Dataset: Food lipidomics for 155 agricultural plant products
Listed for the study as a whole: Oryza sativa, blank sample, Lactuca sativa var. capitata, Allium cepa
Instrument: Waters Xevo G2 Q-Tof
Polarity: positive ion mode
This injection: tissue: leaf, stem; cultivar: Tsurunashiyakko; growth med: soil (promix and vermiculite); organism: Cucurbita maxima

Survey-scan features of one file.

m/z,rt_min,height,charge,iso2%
147.936,8.29,6.1e2,-,-
837.765,8.29,4.4e2,-,-
679.603,8.29,4.1e2,-,-
199.163,8.29,3.3e2,-,-
941.832,8.30,7.3e2,-,-
903.732,8.30,5.5e2,-,-
903.769,8.30,5.4e2,-,-
573.484,8.30,4.6e2,-,-
838.768,8.30,4.1e2,-,-
1014.862,8.30,3.3e2,-,-
129.101,8.30,3.0e2,-,-
538.447,8.31,5.5e2,-,-
419.317,8.31,3.9e2,-,-
690.488,8.32,5.3e2,-,-
377.287,8.32,4.6e2,-,-
713.653,8.32,1.3e3,-,-
410.391,8.32,6.5e2,-,-
710.463,8.32,5.9e2,-,-
656.604,8.32,4.9e2,-,-
690.515,8.32,4.8e2,-,-
171.150,8.32,4.4e2,-,-
573.476,8.32,4.1e2,-,-
968.826,8.32,3.5e2,-,-
994.843,8.33,7.4e2,-,-
999.895,8.33,6.3e2,-,-
782.569,8.33,4.8e2,-,-
170.130,8.34,1.3e3,-,-
149.936,8.34,7.7e2,-,-
689.515,8.34,5.1e2,-,-
894.556,8.34,4.2e2,-,-
870.615,8.34,4.0e2,-,-
893.535,8.34,8.3e2,-,-
714.654,8.34,8.2e2,1,-
863.781,8.34,6.2e2,-,-
711.478,8.34,5.8e2,-,-
966.811,8.34,3.9e2,-,-
811.754,8.34,3.6e2,-,-
676.598,8.34,3.0e2,-,-
838.790,8.34,2.9e2,-,-
698.644,8.35,1.4e3,-,-
